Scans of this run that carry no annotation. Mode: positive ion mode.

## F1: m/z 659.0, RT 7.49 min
mz = [152.0, 186.0, 199.0, 247.0, 247.0, 258.0, 267.0, 302.1, 323.0, 364.1, 375.1, 381.0, 382.2, 433.0, 599.1, 621.1, 659.0, 659.1];
height = [28, 32, 26, 27, 24, 27, 31, 40, 100, 25, 24, 25, 24, 43, 27, 27, 93, 73];

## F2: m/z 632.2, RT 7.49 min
mz = [81.6, 198.9, 199.0, 225.0, 226.8, 273.4, 289.0, 302.1, 303.1, 304.1, 339.0, 353.1, 359.0, 363.1, 399.8, 487.1, 581.0, 594.1];
height = [21, 23, 21, 23, 29, 23, 20, 100, 23, 22, 20, 58, 21, 21, 21, 26, 43, 23];

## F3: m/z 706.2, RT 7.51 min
mz = [102.3, 146.6, 179.5, 184.0, 193.0, 225.2, 269.6, 337.1, 342.0, 343.0, 353.1, 379.2, 402.6, 422.1, 462.0, 493.6, 544.1, 706.2];
height = [9, 9, 10, 100, 7, 9, 10, 7, 8, 9, 8, 9, 15, 13, 9, 10, 9, 15];

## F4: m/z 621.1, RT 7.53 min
mz = [154.9, 167.1, 171.0, 257.1, 259.1, 260.1, 293.0, 322.6, 353.1, 364.1, 364.2, 397.3, 423.1, 468.1, 481.2, 618.2, 619.1, 621.1];
height = [23, 19, 20, 32, 95, 36, 21, 20, 21, 37, 21, 19, 21, 19, 19, 21, 20, 100];

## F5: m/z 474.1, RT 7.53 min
mz = [74.0, 108.0, 142.9, 157.8, 158.3, 159.0, 185.0, 194.9, 202.0, 220.0, 229.0, 238.0, 239.0, 302.0, 335.1, 409.1, 414.1, 474.1];
height = [45, 54, 37, 39, 38, 45, 37, 40, 64, 53, 40, 40, 51, 40, 40, 40, 88, 100];

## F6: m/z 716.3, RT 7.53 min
mz = [108.7, 124.9, 171.1, 173.0, 184.0, 185.0, 236.9, 311.8, 319.1, 326.0, 337.1, 337.1, 338.1, 339.1, 340.2, 374.2, 378.1, 716.2];
height = [6, 6, 6, 6, 100, 12, 6, 6, 6, 6, 6, 6, 6, 13, 10, 7, 12, 7];

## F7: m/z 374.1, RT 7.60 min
mz = [81.4, 95.0, 99.4, 109.1, 123.0, 147.1, 152.0, 164.9, 167.0, 184.0, 191.0, 198.9, 237.0, 241.0, 267.1, 292.0, 317.0, 330.1];
height = [48, 90, 58, 68, 46, 59, 44, 53, 48, 80, 61, 46, 44, 60, 100, 50, 70, 48];

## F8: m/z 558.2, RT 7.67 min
mz = [70.4, 110.0, 171.0, 184.0, 210.4, 238.5, 256.2, 257.2, 288.8, 292.8, 304.1, 341.0, 394.6, 467.0, 544.3, 548.3, 556.3, 558.2];
height = [12, 13, 13, 13, 12, 12, 100, 37, 13, 13, 19, 16, 14, 13, 12, 15, 13, 53];

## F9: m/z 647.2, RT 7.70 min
mz = [132.1, 144.0, 150.5, 224.1, 236.1, 246.1, 316.1, 335.1, 335.1, 336.1, 336.1, 356.1, 375.1, 387.1, 431.2, 491.2, 560.9, 647.1];
height = [14, 15, 14, 13, 15, 14, 13, 100, 34, 41, 15, 14, 15, 17, 17, 13, 14, 14];

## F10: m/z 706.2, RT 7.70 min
mz = [46.6, 99.7, 107.4, 125.0, 139.4, 159.9, 184.0, 185.0, 227.0, 293.3, 335.1, 365.0, 416.1, 421.1, 563.3, 567.1, 572.3, 706.3];
height = [7, 7, 7, 7, 8, 7, 100, 14, 7, 7, 8, 7, 7, 7, 6, 6, 6, 11];

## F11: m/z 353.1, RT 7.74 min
mz = [48.0, 65.8, 82.3, 104.9, 109.1, 112.0, 112.9, 130.9, 148.9, 198.9, 223.0, 250.0, 294.6, 295.1, 313.1, 320.6, 331.1, 332.1];
height = [43, 36, 30, 36, 32, 30, 32, 91, 34, 32, 42, 39, 37, 46, 69, 38, 100, 31];

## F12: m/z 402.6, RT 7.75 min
mz = [151.0, 154.0, 161.1, 184.0, 198.0, 259.0, 259.5, 276.5, 328.0, 331.1, 335.1, 341.0, 343.0, 343.1, 345.9, 350.1, 373.1, 402.6];
height = [19, 17, 16, 38, 20, 16, 17, 16, 18, 19, 23, 100, 26, 19, 17, 17, 16, 18];

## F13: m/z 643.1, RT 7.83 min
mz = [139.9, 258.1, 266.2, 277.1, 304.1, 343.0, 360.0, 363.0, 402.6, 434.0, 458.2, 486.1, 486.1, 513.1, 514.2, 515.2, 543.1, 643.2];
height = [35, 33, 37, 35, 57, 49, 39, 34, 33, 43, 100, 33, 45, 45, 58, 35, 40, 40];

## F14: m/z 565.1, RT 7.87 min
mz = [145.0, 161.1, 173.1, 184.0, 236.0, 251.1, 252.0, 253.1, 253.5, 292.8, 453.1, 463.1, 477.0, 507.1, 562.1, 563.1, 563.2, 565.1];
height = [28, 22, 25, 75, 25, 21, 25, 21, 26, 22, 22, 22, 22, 21, 32, 48, 24, 100];

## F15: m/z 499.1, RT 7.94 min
mz = [49.4, 61.2, 113.3, 136.0, 155.0, 158.9, 174.1, 175.1, 208.1, 211.0, 240.0, 257.0, 257.7, 283.1, 319.0, 438.3, 482.2, 499.1];
height = [56, 53, 53, 49, 62, 57, 44, 47, 55, 45, 50, 47, 51, 100, 44, 75, 46, 75];

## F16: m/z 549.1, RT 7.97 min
mz = [104.1, 119.0, 135.0, 180.9, 184.0, 195.1, 240.8, 263.0, 322.0, 336.0, 336.2, 379.1, 418.1, 438.0, 489.1, 489.8, 528.2, 549.1];
height = [26, 24, 27, 24, 100, 31, 29, 34, 26, 24, 29, 24, 25, 31, 33, 26, 28, 60];

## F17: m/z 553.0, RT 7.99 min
mz = [83.4, 107.1, 109.1, 184.0, 225.0, 282.0, 344.1, 378.1, 390.7, 415.2, 419.0, 421.1, 479.5, 494.2, 502.1, 551.1, 553.0, 553.2];
height = [21, 20, 20, 100, 18, 21, 19, 43, 20, 21, 20, 18, 18, 20, 18, 22, 82, 26];

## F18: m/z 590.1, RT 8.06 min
mz = [166.1, 256.0, 262.0, 280.0, 281.0, 293.0, 311.0, 313.1, 319.0, 331.1, 346.4, 376.0, 434.1, 438.2, 530.1, 531.1, 588.1, 590.1];
height = [18, 15, 22, 34, 18, 16, 17, 25, 15, 33, 17, 18, 16, 16, 30, 17, 24, 100];

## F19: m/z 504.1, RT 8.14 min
mz = [190.0, 216.0, 218.0, 236.0, 237.0, 254.0, 255.0, 305.0, 330.0, 332.0, 388.1, 390.0, 392.0, 444.1, 445.1, 502.1, 502.2, 504.1];
height = [15, 18, 14, 36, 19, 41, 13, 20, 15, 11, 11, 12, 26, 36, 16, 12, 13, 100];

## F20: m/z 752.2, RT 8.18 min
mz = [97.0, 117.0, 168.0, 184.0, 217.1, 223.0, 269.0, 334.1, 361.1, 362.1, 363.1, 378.1, 392.1, 393.1, 563.3, 564.3, 611.3, 695.2];
height = [20, 14, 18, 100, 17, 14, 15, 14, 52, 16, 18, 15, 16, 16, 82, 56, 15, 28];

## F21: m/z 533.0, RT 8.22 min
mz = [51.4, 104.1, 137.0, 213.0, 240.0, 247.1, 341.0, 342.0, 430.1, 437.1, 476.2, 506.0, 513.0, 515.0, 516.0, 531.2, 533.0, 533.2];
height = [17, 16, 20, 17, 17, 16, 25, 20, 16, 16, 16, 19, 23, 93, 20, 18, 100, 17];

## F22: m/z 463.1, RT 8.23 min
mz = [51.9, 122.1, 136.1, 138.6, 171.9, 191.0, 239.0, 250.0, 306.1, 307.2, 333.0, 333.1, 335.2, 339.1, 342.7, 391.1, 399.7, 463.1];
height = [23, 26, 31, 25, 27, 58, 23, 27, 22, 25, 29, 23, 25, 23, 22, 31, 27, 100];

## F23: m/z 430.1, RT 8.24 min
mz = [129.0, 142.0, 143.0, 163.0, 165.0, 203.0, 242.4, 262.0, 306.9, 311.2, 318.0, 318.0, 319.0, 358.9, 415.1, 428.2, 428.3, 430.1];
height = [26, 21, 18, 19, 20, 19, 23, 23, 21, 20, 20, 100, 29, 22, 20, 27, 20, 81];

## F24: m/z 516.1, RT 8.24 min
mz = [124.1, 193.0, 197.8, 202.0, 220.0, 245.1, 248.0, 266.0, 296.5, 304.1, 331.1, 344.0, 404.0, 406.0, 406.1, 456.1, 457.1, 516.1];
height = [9, 10, 11, 11, 13, 10, 42, 31, 10, 10, 10, 23, 20, 14, 10, 35, 13, 100];

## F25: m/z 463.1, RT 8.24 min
mz = [84.7, 95.0, 109.9, 144.0, 159.0, 163.1, 194.0, 225.1, 238.9, 239.6, 278.0, 307.1, 328.1, 351.0, 373.2, 446.1, 461.1, 463.1];
height = [47, 41, 44, 38, 38, 38, 42, 44, 61, 47, 45, 38, 46, 100, 41, 41, 41, 61];

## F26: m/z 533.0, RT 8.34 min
mz = [104.9, 137.0, 285.2, 295.0, 310.7, 341.0, 354.0, 359.0, 363.0, 393.6, 475.1, 505.0, 515.0, 516.0, 516.1, 531.1, 533.0, 533.1];
height = [26, 22, 24, 24, 27, 34, 45, 23, 25, 25, 26, 36, 100, 39, 36, 48, 100, 42];

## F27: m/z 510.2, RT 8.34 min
mz = [120.2, 121.0, 123.1, 136.2, 209.0, 211.0, 228.1, 244.4, 246.0, 249.8, 254.1, 293.2, 329.1, 350.2, 423.0, 437.2, 464.1, 510.2];
height = [23, 24, 21, 23, 26, 21, 23, 23, 29, 25, 26, 21, 25, 24, 22, 23, 22, 100];

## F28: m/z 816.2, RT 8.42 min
mz = [65.3, 146.9, 168.0, 184.0, 184.1, 185.0, 335.1, 347.1, 352.0, 389.1, 461.2, 609.2, 612.3, 757.2, 761.2, 814.2, 816.2, 816.2];
height = [8, 6, 8, 100, 9, 9, 7, 7, 7, 8, 8, 7, 6, 13, 8, 10, 8, 8];

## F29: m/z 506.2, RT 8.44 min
mz = [109.1, 144.5, 151.0, 152.0, 180.0, 200.1, 200.1, 201.1, 228.1, 229.1, 250.0, 324.5, 341.1, 381.1, 447.1, 466.7, 504.1, 506.2];
height = [36, 33, 33, 36, 36, 100, 34, 32, 53, 32, 34, 36, 36, 34, 35, 34, 53, 91];

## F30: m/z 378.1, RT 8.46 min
mz = [108.5, 109.1, 112.0, 131.0, 148.9, 223.0, 245.1, 245.6, 247.1, 254.1, 267.2, 285.2, 341.1, 341.2, 359.1, 360.1, 378.1, 378.2];
height = [37, 62, 79, 49, 42, 46, 100, 42, 37, 69, 33, 33, 59, 40, 51, 49, 46, 45];

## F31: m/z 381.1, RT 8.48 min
mz = [85.9, 97.0, 114.0, 133.1, 147.0, 159.0, 173.1, 175.1, 176.0, 185.1, 199.1, 213.1, 215.1, 224.1, 323.1, 341.1, 359.1, 360.1];
height = [57, 60, 61, 64, 57, 97, 57, 60, 50, 62, 66, 89, 51, 53, 89, 90, 77, 100];

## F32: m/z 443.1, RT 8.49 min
mz = [102.0, 167.0, 177.1, 179.0, 246.3, 288.8, 289.1, 305.0, 323.1, 341.1, 359.1, 360.1, 411.1, 414.6, 417.1, 423.6, 441.2, 443.1];
height = [33, 31, 36, 32, 40, 34, 32, 37, 32, 79, 100, 43, 35, 32, 35, 45, 53, 37];

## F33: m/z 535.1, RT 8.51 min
mz = [137.0, 193.0, 211.0, 213.0, 213.1, 220.0, 267.0, 267.0, 272.1, 278.0, 302.0, 366.1, 423.0, 531.4, 533.2, 535.1, 535.2, 535.2];
height = [63, 60, 58, 76, 64, 57, 83, 59, 66, 57, 64, 57, 59, 78, 84, 100, 71, 58];

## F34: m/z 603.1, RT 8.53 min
mz = [107.0, 133.1, 199.1, 206.0, 221.0, 246.1, 323.0, 345.0, 365.2, 391.0, 505.2, 511.1, 512.1, 595.4, 601.2, 603.0, 603.1, 603.2];
height = [28, 27, 26, 30, 29, 25, 28, 28, 28, 27, 26, 38, 27, 30, 33, 27, 100, 56];

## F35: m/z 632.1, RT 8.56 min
mz = [184.0, 205.0, 226.9, 251.0, 267.0, 349.1, 361.1, 407.8, 420.6, 424.1, 454.6, 523.1, 575.1, 629.1, 630.1, 630.2, 632.1, 632.2];
height = [26, 27, 46, 42, 26, 31, 29, 26, 26, 28, 26, 26, 32, 56, 46, 37, 100, 35];

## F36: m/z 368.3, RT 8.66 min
mz = [50.9, 86.2, 98.9, 111.0, 121.0, 121.1, 131.0, 161.5, 187.2, 197.0, 232.0, 237.0, 279.9, 284.2, 289.3, 300.3, 304.0, 368.3];
height = [11, 9, 8, 9, 11, 10, 9, 8, 9, 7, 10, 7, 7, 10, 9, 7, 8, 100];

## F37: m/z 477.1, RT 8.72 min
mz = [75.8, 93.6, 112.5, 125.0, 137.1, 153.0, 201.7, 254.0, 260.9, 305.1, 337.1, 365.0, 368.0, 417.1, 466.7, 474.1, 475.1, 477.1];
height = [11, 10, 12, 13, 9, 25, 10, 11, 10, 9, 12, 33, 10, 16, 9, 11, 19, 100];

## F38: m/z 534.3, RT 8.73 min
mz = [89.8, 125.0, 148.1, 207.7, 256.2, 256.2, 257.2, 260.6, 262.1, 335.1, 428.9, 532.1, 532.6, 533.9, 534.1, 534.2, 534.3, 534.3];
height = [12, 11, 11, 15, 100, 14, 26, 15, 11, 14, 12, 26, 11, 14, 17, 11, 30, 17];

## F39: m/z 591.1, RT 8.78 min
mz = [146.9, 184.0, 249.1, 262.8, 322.7, 391.1, 413.4, 445.1, 455.2, 479.1, 480.1, 513.0, 529.2, 531.1, 554.1, 555.1, 591.1, 591.2];
height = [10, 10, 11, 10, 11, 10, 9, 9, 10, 16, 9, 9, 10, 13, 12, 11, 100, 14];

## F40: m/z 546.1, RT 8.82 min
mz = [165.0, 171.0, 173.0, 183.0, 225.0, 237.1, 291.1, 316.0, 414.1, 432.0, 434.1, 437.0, 477.1, 478.1, 489.1, 543.2, 544.1, 546.1];
height = [15, 16, 14, 35, 24, 15, 15, 15, 15, 16, 17, 21, 79, 16, 46, 20, 35, 100];

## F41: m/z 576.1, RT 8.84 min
mz = [120.1, 133.0, 147.0, 147.1, 166.5, 184.0, 188.0, 217.3, 275.0, 276.0, 286.1, 330.9, 381.6, 439.1, 563.1, 573.3, 575.8, 576.1];
height = [26, 19, 21, 19, 23, 32, 29, 20, 22, 24, 19, 21, 21, 19, 20, 24, 21, 100];

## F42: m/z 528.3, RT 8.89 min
mz = [119.6, 126.1, 143.2, 149.0, 170.3, 183.0, 233.2, 246.9, 282.8, 283.1, 284.1, 285.1, 311.2, 329.1, 389.1, 526.3, 528.2, 528.3];
height = [5, 4, 4, 4, 4, 5, 4, 5, 4, 100, 33, 5, 15, 5, 4, 4, 5, 6];

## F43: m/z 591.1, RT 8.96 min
mz = [123.1, 158.9, 220.9, 280.5, 308.1, 323.2, 379.0, 391.1, 413.1, 450.9, 479.1, 480.1, 517.1, 588.2, 589.1, 591.0, 591.1, 591.2];
height = [9, 7, 9, 10, 8, 10, 8, 7, 10, 8, 29, 8, 7, 10, 8, 7, 100, 11];

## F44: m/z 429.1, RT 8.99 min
mz = [52.3, 58.4, 158.9, 162.9, 164.9, 180.3, 199.9, 220.0, 279.0, 283.0, 316.0, 320.0, 340.2, 366.2, 391.1, 427.1, 429.1, 429.1];
height = [38, 28, 51, 25, 29, 27, 27, 27, 42, 25, 25, 26, 25, 28, 100, 30, 34, 30];

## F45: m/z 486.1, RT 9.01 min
mz = [112.1, 117.0, 133.0, 146.1, 165.4, 200.1, 209.3, 225.0, 231.1, 244.0, 262.0, 295.0, 374.1, 375.1, 429.2, 469.1, 486.1, 486.3];
height = [7, 6, 7, 8, 7, 8, 8, 7, 7, 8, 25, 7, 71, 17, 6, 6, 100, 7];

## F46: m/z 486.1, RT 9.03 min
mz = [69.3, 216.1, 216.8, 219.7, 221.1, 228.1, 229.1, 248.8, 262.0, 263.0, 277.0, 331.5, 362.1, 374.1, 375.1, 378.0, 479.8, 486.1];
height = [5, 5, 5, 5, 5, 5, 9, 6, 19, 10, 6, 5, 5, 64, 21, 5, 5, 100];

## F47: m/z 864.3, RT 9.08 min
mz = [413.1, 414.1, 472.1, 474.1, 475.1, 476.1, 477.1, 478.1];
height = [10, 5, 5, 100, 27, 7, 33, 6];

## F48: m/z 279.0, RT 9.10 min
mz = [62.7, 95.0, 109.1, 149.0, 150.0, 161.0, 165.9, 172.0, 187.1, 191.6, 196.9, 204.1, 204.9, 205.0, 222.9, 235.0, 240.9, 261.0];
height = [25, 27, 29, 100, 32, 31, 31, 32, 32, 30, 37, 29, 65, 27, 31, 35, 30, 31];

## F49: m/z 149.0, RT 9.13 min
mz = [46.1, 55.0, 95.7, 108.0, 119.0, 120.0, 121.0, 123.9, 131.0, 132.0, 132.7, 133.0, 135.0, 147.0];
height = [32, 45, 49, 40, 49, 48, 37, 43, 49, 44, 41, 55, 100, 60];

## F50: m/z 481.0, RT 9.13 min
mz = [127.0, 137.9, 171.0, 176.0, 176.1, 212.0, 222.0, 223.0, 286.2, 298.8, 305.0, 308.1, 366.0, 392.1, 413.1, 413.2, 414.1, 479.2];
height = [36, 35, 39, 33, 35, 35, 100, 41, 64, 35, 37, 47, 62, 35, 48, 49, 50, 76];

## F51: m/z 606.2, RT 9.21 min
mz = [115.0, 189.0, 216.8, 223.1, 276.0, 304.0, 322.0, 323.0, 336.0, 364.0, 388.1, 435.1, 603.1, 603.2, 604.2, 604.2, 606.2, 606.3];
height = [21, 19, 20, 20, 56, 26, 100, 24, 25, 26, 23, 27, 31, 24, 21, 24, 45, 32];

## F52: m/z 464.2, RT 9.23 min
mz = [108.0, 111.0, 121.0, 139.0, 148.0, 149.0, 166.1, 167.0, 167.1, 168.0, 173.0, 176.0, 179.0, 194.0, 204.0, 222.0, 264.0, 317.1];
height = [32, 33, 27, 32, 100, 27, 32, 47, 49, 28, 48, 57, 28, 51, 27, 28, 28, 27];

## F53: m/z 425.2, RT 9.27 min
mz = [113.0, 153.0, 167.0, 182.0, 218.1, 240.8, 249.2, 264.5, 288.0, 293.0, 315.1, 337.0, 356.9, 357.0, 363.7, 423.0, 425.2, 425.3];
height = [9, 8, 11, 8, 7, 8, 7, 7, 7, 8, 8, 9, 7, 8, 8, 7, 100, 8];

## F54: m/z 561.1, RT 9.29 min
mz = [59.1, 123.0, 151.0, 155.0, 194.0, 237.0, 249.1, 255.9, 256.2, 263.9, 284.2, 447.1, 541.8, 543.2, 558.2, 559.2, 559.2, 561.1];
height = [35, 38, 32, 33, 35, 71, 35, 39, 93, 34, 94, 36, 31, 32, 43, 33, 71, 100];

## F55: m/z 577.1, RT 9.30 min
mz = [47.1, 58.0, 184.0, 305.1, 309.0, 335.1, 371.0, 373.0, 406.1, 504.6, 541.2, 546.1, 564.0, 574.2, 575.1, 575.1, 577.1, 577.2];
height = [35, 40, 37, 36, 65, 37, 36, 35, 42, 38, 41, 45, 57, 53, 35, 51, 100, 35];

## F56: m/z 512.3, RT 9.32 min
mz = [88.0, 116.0, 177.0, 185.0, 187.0, 193.0, 206.1, 228.1, 229.1, 249.1, 256.2, 257.2, 274.2, 283.1, 284.1, 290.0, 309.0, 512.3];
height = [41, 32, 35, 32, 35, 30, 31, 30, 36, 32, 88, 79, 73, 100, 54, 34, 30, 52];

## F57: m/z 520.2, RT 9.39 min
mz = [82.0, 133.0, 152.6, 177.1, 191.0, 191.0, 208.1, 209.0, 250.0, 251.0, 251.1, 296.0, 409.1, 454.1, 474.1, 518.2, 520.2, 520.2];
height = [17, 16, 15, 15, 36, 22, 16, 23, 100, 30, 17, 26, 15, 16, 16, 17, 31, 24];

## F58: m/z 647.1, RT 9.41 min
mz = [109.1, 128.0, 216.8, 303.1, 495.1, 555.1, 556.2, 557.1, 565.2, 587.1, 588.1, 589.2, 590.1, 645.1, 645.2, 645.2, 647.1, 647.2];
height = [12, 8, 8, 10, 12, 23, 8, 7, 7, 31, 21, 9, 10, 8, 13, 11, 100, 10];

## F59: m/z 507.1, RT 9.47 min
mz = [75.7, 106.9, 153.0, 175.0, 179.0, 207.1, 226.2, 371.0, 390.2, 393.1, 395.1, 407.0, 445.2, 487.1, 487.2, 505.1, 507.1, 507.1];
height = [39, 35, 37, 45, 43, 33, 35, 46, 37, 51, 75, 42, 31, 38, 35, 89, 49, 100];

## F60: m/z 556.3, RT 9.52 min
mz = [62.0, 151.5, 158.9, 165.0, 216.8, 242.1, 243.2, 256.1, 258.0, 270.2, 283.1, 284.1, 311.1, 311.2, 312.2, 554.1, 556.2, 556.3];
height = [7, 6, 6, 6, 6, 11, 6, 10, 7, 11, 78, 10, 6, 100, 21, 6, 6, 14];

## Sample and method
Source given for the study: Bryozoans and Tunicates
Acquired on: maXis
Preparation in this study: Extracted with ethyl acetate and methanol; UPLC-MS/MS on a Bruker maXis qTOF.
Study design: Benthic interaction samples (mostly bryozoans and tunicates) were collected from ARMS plates in Moorea.
Method: UPLC-MS/MS qTOF maXis
Setting: ARMS plates, Moorea, Pacific Ocean
Extract: ethyl acetate and methanol
Dataset: Moorea Interactions 2014 UPLC-MS/MS qTOF Maxis
